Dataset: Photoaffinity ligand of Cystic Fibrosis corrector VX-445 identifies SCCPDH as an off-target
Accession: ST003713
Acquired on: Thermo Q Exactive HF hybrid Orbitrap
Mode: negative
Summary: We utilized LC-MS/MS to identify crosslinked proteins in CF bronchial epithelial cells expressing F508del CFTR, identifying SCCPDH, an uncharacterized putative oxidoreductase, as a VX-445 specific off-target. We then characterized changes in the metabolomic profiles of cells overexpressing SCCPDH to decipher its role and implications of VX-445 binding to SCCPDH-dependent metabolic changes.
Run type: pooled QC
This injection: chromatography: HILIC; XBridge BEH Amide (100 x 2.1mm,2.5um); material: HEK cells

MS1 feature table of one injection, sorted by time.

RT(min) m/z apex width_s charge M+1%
5.01 188.981 3.9e4 7 - -
5.01 202.997 3.1e4 7 - -
5.02 393.053 5.2e4 6 - -
5.03 139.051 2.8e4 5 - -
5.05 264.010 6.4e4 9 - -
5.06 469.781 4.0e4 27 - -
5.08 243.062 6.2e4 6 - -
5.08 325.066 3.9e4 3 - -
5.09 347.047 3.2e4 6 - -
5.11 132.867 2.6e5 13 - -
5.11 136.862 7.2e4 14 - -
5.11 253.908 5.8e4 5 - -
5.11 255.905 3.7e4 5 - -
5.12 129.038 2.3e5 5 1 11
5.12 279.060 2.3e5 4 1 12
5.12 227.960 4.0e4 5 - -
5.12 257.078 6.2e4 4 - -
5.12 280.104 5.9e4 6 - -
5.12 430.085 3.5e4 3 1 20
5.13 308.099 9.0e4 7 1 12
5.14 213.013 7.9e4 6 - -
5.14 185.993 5.0e4 7 - -
5.15 196.022 1.5e5 7 - -
5.15 160.841 1.0e5 8 - -
5.15 162.838 8.9e4 8 - -
5.16 164.835 3.0e4 8 - -
5.20 116.928 1.2e5 14 - -
5.21 187.037 6.8e4 12 - -
5.22 276.018 5.8e4 5 - -
5.22 198.074 7.3e4 6 - -
5.22 146.965 3.7e4 6 - -
5.23 215.033 1.8e5 5 1 7
5.23 282.085 1.1e5 6 1 11
5.23 242.052 3.7e4 5 - -
5.23 363.108 3.1e4 4 - -
5.25 293.049 2.6e4 5 - -
5.25 231.023 6.2e4 2 - -
5.25 131.090 3.8e4 6 - -
5.26 326.110 1.2e5 2 1 14
5.26 147.049 9.5e4 3 1 17
5.26 98.025 5.9e4 3 - -
5.26 315.081 4.4e4 2 - -
5.26 74.025 3.4e4 3 - -
5.26 116.035 7.7e4 3 - -
5.26 367.136 3.0e4 2 - -
5.27 179.056 1.3e5 6 - -
5.27 151.061 1.3e5 7 1 6
5.27 214.033 1.1e5 3 1 7
5.27 269.088 4.4e4 2 - -
5.27 310.151 2.8e4 2 - -
5.27 197.066 7.8e4 15 - -
5.27 331.055 3.0e4 2 - -
5.27 71.014 2.6e4 6 - -
5.27 107.025 3.4e4 38 - -
5.27 225.061 3.3e4 7 - -
5.28 214.048 4.2e4 3 - -
5.29 230.007 1.1e5 3 1 7
5.29 481.892 4.0e4 3 - -
5.29 397.930 3.7e4 3 - -
5.29 565.853 3.5e4 3 - -
5.30 616.755 2.8e4 3 - -
5.33 298.880 2.0e5 2 - -
5.34 129.962 2.3e5 2 - -
5.34 128.985 2.7e4 1 - -
5.36 760.173 5.4e4 3 - -
5.37 845.134 4.3e4 4 1 50
5.37 717.193 3.1e4 7 - -
5.37 970.077 5.9e4 3 - -
5.38 969.575 2.0e5 7 - -
5.38 842.633 1.7e5 8 - -
5.38 760.670 1.2e5 7 - -
5.38 887.613 9.5e4 7 1 81
5.38 802.154 5.7e4 8 1 69
5.38 382.848 5.4e4 6 - -
5.38 719.691 4.7e4 7 - -
5.38 927.097 3.5e4 3 - -
5.38 970.574 2.4e5 8 - -
5.38 927.595 2.0e5 7 1 71
5.38 1012.555 1.2e5 7 1 47
5.38 633.732 7.5e4 6 - -
5.38 1010.557 7.0e4 6 - -
5.38 675.709 6.1e4 6 - -
5.38 971.076 4.2e4 5 1 58
5.38 969.077 3.5e4 4 - -
5.38 761.172 2.9e4 7 - -
5.38 214.925 2.7e4 4 - -
5.39 804.649 9.2e4 7 - -
5.39 720.687 8.3e4 6 - -
5.39 759.173 3.2e4 6 - -
5.39 968.576 2.1e5 8 - -
5.39 759.671 2.0e5 7 - -
5.39 384.840 9.4e4 4 - -
5.39 844.134 6.8e4 7 - -
5.39 972.573 6.7e4 8 1 26
5.39 761.669 5.5e4 6 1 26
5.39 1013.057 4.8e4 3 - -
5.39 300.879 4.5e4 6 - -
5.39 718.192 3.7e4 6 - -
5.39 1011.059 3.5e4 3 - -
5.40 926.595 1.4e5 6 - -
5.40 552.763 9.9e4 6 1 12
5.40 674.710 3.5e4 8 - -
5.40 676.708 2.8e4 5 - -
5.40 801.154 4.9e4 6 - -
5.41 758.672 1.5e5 8 - -
5.41 112.985 1.5e5 3 - -
5.41 1011.556 1.2e5 8 - -
5.41 803.652 8.6e4 8 - -
5.41 843.135 5.0e4 7 - -
5.41 885.116 4.6e4 5 - -
5.41 846.630 3.2e4 2 - -
5.41 843.633 2.5e5 8 1 62
5.41 971.574 8.5e4 6 - -
5.41 930.592 3.4e4 2 - -
5.41 886.115 6.0e4 6 1 78
5.41 928.096 5.3e4 7 - -
5.41 299.884 3.6e4 5 - -
5.42 1012.057 4.1e4 8 - -
5.43 929.095 4.4e4 8 - -
5.44 129.962 2.6e5 3 - -
5.44 148.043 1.1e5 1 - -
5.45 835.647 3.4e4 3 1 40
5.47 148.043 2.7e5 2 - -
5.48 232.005 9.5e4 5 - -
5.49 700.717 2.9e4 4 - -
5.50 532.793 4.9e4 5 1 11
5.50 289.102 1.0e5 4 1 16
5.50 616.755 3.4e4 5 - -
5.51 333.092 3.8e4 4 1 20
5.52 364.870 5.7e4 6 - -
5.52 152.986 3.9e4 4 - -
5.53 448.831 5.3e4 5 - -
5.53 208.072 2.7e4 6 - -
5.54 280.909 5.5e4 5 - -
5.54 196.947 2.7e4 4 - -
5.55 469.781 2.8e4 33 - -
5.55 167.020 8.1e4 3 - -
5.56 134.864 3.3e4 6 - -
5.56 132.867 6.2e4 6 - -
5.57 179.056 2.1e5 4 1 7
5.57 225.061 5.9e4 5 - -
5.57 71.014 3.5e4 4 - -
5.57 161.045 2.9e4 3 - -
5.57 269.088 8.4e4 1 - -
5.59 128.035 6.3e4 7 - -
5.59 105.019 5.7e4 4 - -
5.59 187.072 1.5e5 3 - -
5.59 116.928 8.0e4 6 - -
5.59 160.025 9.7e4 3 - -
5.60 275.089 6.7e4 4 - -
5.60 132.029 1.7e5 4 1 5
5.60 385.322 7.8e4 4 1 19
5.60 555.484 5.6e4 3 1 27
5.60 243.062 5.3e4 4 - -
5.60 187.108 5.2e4 4 - -
5.60 217.013 4.4e4 2 - -
5.60 88.040 3.2e4 4 - -
5.60 198.991 3.2e4 3 - -
5.61 175.035 1.7e5 4 1 6
5.61 206.103 1.5e5 4 - -
5.61 173.009 7.8e4 3 - -
5.61 147.029 5.6e4 5 - -
5.61 473.245 5.1e4 4 - -
5.61 203.067 8.4e4 4 - -
5.61 154.965 7.2e4 4 - -
5.61 173.056 6.5e4 4 - -
5.61 197.149 3.8e4 4 - -
5.61 372.974 3.4e4 4 - -
5.61 133.013 3.0e4 4 - -
5.62 285.073 1.8e5 4 1 13
5.62 185.006 1.1e5 4 - -
5.62 220.988 6.4e4 4 - -
5.62 146.082 5.8e4 4 - -
5.62 259.130 3.3e4 4 - -
5.62 302.100 1.7e5 4 1 13
5.62 490.225 1.0e5 4 1 21
5.62 138.970 6.5e4 3 - -
5.62 94.981 3.4e4 3 - -
5.62 235.003 6.0e4 4 - -
5.62 378.098 5.6e4 4 - -
5.62 96.960 4.2e4 3 - -
5.62 167.016 4.1e4 3 - -
5.63 202.997 2.5e5 3 1 6
5.63 304.079 6.9e4 4 - -
5.63 170.987 3.3e4 25 - -
5.63 308.998 2.8e4 33 - -
5.63 130.992 2.7e4 25 - -
5.63 116.928 2.5e5 2 - -
5.63 92.996 9.4e4 21 - -
5.63 289.068 2.7e4 4 - -
5.64 144.923 1.1e5 1 - -
5.64 240.051 5.1e4 4 - -
5.64 325.065 2.9e4 6 - -
5.64 283.148 2.8e4 6 - -
5.64 176.998 2.7e4 23 - -
5.64 231.932 1.0e5 6 - -
5.64 110.024 3.3e4 4 - -
5.65 96.970 5.6e4 19 - -
5.65 303.055 4.3e4 4 - -
5.65 144.923 1.7e5 1 - -
5.65 188.981 1.6e5 3 - -
5.65 118.917 1.1e5 2 - -
5.65 358.019 3.4e4 7 - -
5.65 187.941 2.9e4 6 - -
5.66 115.920 1.6e5 2 - -
5.66 106.040 1.0e5 1 - -
5.66 101.933 5.4e4 3 - -
5.66 117.928 4.3e4 3 - -
5.66 99.926 8.2e4 3 - -
5.66 342.044 7.6e4 5 1 14
5.66 134.894 5.9e4 2 - -
5.66 341.004 3.1e4 31 - -
5.66 339.009 2.6e4 35 - -
5.66 118.923 2.6e4 3 - -
5.67 171.946 4.4e4 3 - -
5.69 291.007 3.8e4 27 - -
5.71 269.088 7.4e4 11 1 10
5.71 293.049 3.0e4 10 - -
5.71 192.928 2.8e4 18 - -
5.71 373.010 2.9e4 34 - -
5.72 225.061 8.7e4 13 - -
5.72 134.864 7.1e4 12 - -
5.72 161.045 3.5e4 11 - -
5.72 102.957 2.6e4 16 - -
5.73 71.014 4.6e4 11 - -
5.73 242.052 2.8e4 15 - -
5.73 179.056 2.7e5 12 - -
5.73 323.014 3.1e4 28 - -
5.74 215.033 2.0e5 15 1 8
5.74 132.867 1.4e5 11 - -
5.74 146.938 3.6e4 19 - -
5.74 226.995 2.9e4 25 - -
5.74 209.004 2.7e4 24 - -
5.77 144.991 3.5e4 24 - -
5.77 289.102 3.3e4 6 - -
5.81 136.862 3.7e4 11 - -
5.83 270.052 2.7e4 10 - -
5.83 174.956 3.9e4 14 - -
5.83 134.865 4.6e4 12 - -
5.88 264.028 3.6e4 4 - -
5.88 241.010 2.9e4 25 - -
5.89 146.965 3.3e4 11 - -
5.89 94.995 3.8e4 29 - -
5.90 399.097 3.0e4 3 - -
5.90 355.020 2.8e4 27 - -
5.91 383.123 1.5e5 3 1 17
5.91 360.130 2.8e4 4 1 21
5.91 172.957 2.9e4 6 - -
5.91 259.001 3.3e4 27 - -
5.92 248.054 2.6e5 10 1 10
5.92 129.975 4.6e4 4 - -
5.92 157.011 4.1e4 4 - -
5.93 316.042 1.1e5 5 1 11
5.93 384.029 9.8e4 3 1 15
5.94 184.059 6.6e4 7 - -
5.94 452.017 7.9e4 3 1 23
5.94 520.004 5.7e4 3 1 24
5.95 587.992 4.9e4 4 - -
5.96 655.980 4.3e4 4 1 21
5.96 791.956 2.6e4 4 - -
5.96 723.968 4.2e4 4 1 18
5.96 668.023 2.8e4 6 - -
5.96 736.011 2.6e4 5 - -
5.98 798.431 3.5e4 4 - -
5.98 832.424 2.7e4 6 - -
5.99 764.437 2.9e4 3 - -
5.99 866.418 2.6e4 4 2 73
5.99 794.405 2.6e4 5 - -
6.00 192.109 9.0e4 8 1 8
6.00 900.412 3.0e4 4 - -
6.01 116.071 1.3e5 10 1 8
6.02 116.071 1.2e5 4 - -
6.03 124.121 2.1e5 10 - -
6.05 124.121 1.7e5 3 - -
6.07 182.043 6.9e4 10 - -
6.08 725.410 8.8e4 9 - -
6.08 997.861 3.1e4 2 - -
6.08 657.422 3.7e4 9 - -
6.09 974.497 2.8e4 5 - -
6.09 691.382 6.0e4 9 - -
6.09 623.394 3.1e4 7 - -
6.09 1031.320 2.9e4 6 - -
6.10 974.162 4.4e4 6 - -
6.10 759.871 3.6e4 6 - -
6.10 386.940 3.5e4 8 - -
6.10 894.844 1.9e5 9 1 18
6.10 962.831 1.3e5 9 1 23
6.10 453.927 1.2e5 11 - -
6.11 249.964 1.1e5 8 - -
6.11 521.914 8.7e4 14 - -
6.11 386.006 3.6e4 10 - -
6.11 691.416 7.0e4 10 - -
6.11 521.981 4.8e4 10 - -
6.11 1042.150 4.3e4 6 - -
6.11 1019.488 4.3e4 4 - -
6.11 951.500 3.2e4 6 - -
6.11 1042.482 2.7e4 6 - -
6.12 826.856 2.0e5 11 1 17
6.12 996.825 1.6e5 9 1 28
6.12 622.892 1.0e5 12 - -
6.12 454.928 4.5e4 5 - -
6.12 906.175 2.7e4 6 - -
6.12 690.880 2.5e5 11 1 15
6.12 1030.819 8.9e4 6 1 32
6.12 725.377 8.3e4 10 1 14
6.12 997.360 7.8e4 8 - -
6.12 759.371 6.4e4 10 - -
6.12 963.333 4.6e4 8 2 63
6.12 895.881 3.6e4 10 - -
6.12 250.965 3.4e4 10 - -
6.12 758.868 2.3e5 12 - -
6.12 928.838 2.0e5 9 1 20
6.12 589.902 8.3e4 12 1 43
6.12 861.352 5.7e4 8 - -
6.12 453.993 5.4e4 9 - -
6.12 997.327 3.9e4 7 2 111
6.13 860.850 2.8e5 11 1 16
6.13 793.365 8.3e4 7 - -
6.13 895.346 6.5e4 6 - -
6.13 1031.354 5.9e4 9 - -
6.13 589.969 5.9e4 11 - -
6.13 657.957 5.7e4 12 - -
6.13 934.348 4.3e4 4 - -
6.13 522.915 3.7e4 8 - -
6.13 827.358 7.7e4 4 - -
6.13 929.341 4.8e4 8 2 82
6.14 861.385 1.0e5 10 - -
6.14 793.397 9.8e4 10 - -
6.14 963.366 9.0e4 9 - -
6.14 895.379 1.1e5 9 - -
6.14 725.945 6.9e4 12 - -
6.14 259.982 4.7e4 10 - -
6.14 929.875 3.9e4 6 - -
6.14 793.899 3.6e4 6 - -
6.14 759.905 3.0e4 9 - -
6.15 191.994 1.9e5 10 - -
6.15 861.887 5.1e4 3 - -
6.15 657.388 4.4e4 13 - -
6.15 725.911 3.8e4 2 2 46
6.15 759.403 9.3e4 9 - -
6.15 968.342 4.4e4 6 - -
6.15 895.914 3.8e4 7 - -
6.15 963.900 3.0e4 4 - -
6.15 827.391 1.1e5 9 - -
6.15 793.932 6.4e4 11 - -
6.15 929.907 5.2e4 6 - -
6.16 181.071 1.8e5 2 - -
6.16 114.055 1.3e5 8 - -
6.16 929.372 8.5e4 8 1 28
6.16 963.868 4.2e4 9 - -
6.16 114.989 1.4e5 2 - -
6.16 861.920 6.0e4 11 - -
6.16 866.361 4.7e4 11 - -
6.17 900.355 4.3e4 8 - -
6.17 827.893 4.0e4 3 - -
6.17 997.895 3.3e4 8 - -
6.17 696.391 3.2e4 4 - -
6.18 764.379 5.0e4 4 - -
6.18 798.908 3.6e4 3 - -
6.18 968.877 3.0e4 1 1 29
6.18 934.884 2.6e4 3 - -
6.19 832.367 4.8e4 9 - -
6.19 798.373 4.4e4 11 - -
6.19 871.872 3.5e4 4 - -
6.19 79.957 3.4e4 10 - -
6.19 900.890 2.8e4 4 1 45
6.19 730.386 4.9e4 5 1 23
6.19 866.896 2.8e4 6 - -
6.19 939.859 2.9e4 3 - -
6.19 832.902 2.8e4 3 - -
6.20 667.909 7.5e4 5 - -
6.20 599.921 7.3e4 7 1 13
6.20 126.002 6.6e4 14 - -
6.20 735.896 5.4e4 6 1 18
6.20 803.884 4.8e4 4 1 28
6.22 152.119 6.0e4 6 - -
6.22 463.945 9.1e4 6 1 8
6.22 327.970 8.6e4 13 - -
6.22 531.932 8.3e4 5 - -
6.22 395.957 8.7e4 9 - -
6.23 215.160 1.7e5 6 1 9
6.23 555.098 2.9e4 5 - -
6.23 487.110 2.9e4 5 - -
6.24 419.123 3.0e4 4 - -
6.24 394.891 2.7e4 38 - -
6.24 228.081 2.9e4 6 - -
6.25 208.072 2.9e4 9 - -
6.26 163.061 3.2e4 7 - -
6.27 271.104 5.7e4 5 1 12
6.27 157.011 2.6e4 19 - -
6.28 269.088 3.4e4 7 - -
6.28 134.864 4.4e4 32 - -
6.29 295.065 4.6e4 6 - -
6.30 219.045 5.6e4 5 - -
6.30 244.067 3.2e4 6 - -
6.31 217.048 1.6e5 5 - -
6.32 132.867 7.1e4 35 - -
6.33 293.049 3.2e4 10 - -
6.33 146.923 2.8e4 4 - -
6.35 134.865 2.7e4 29 - -
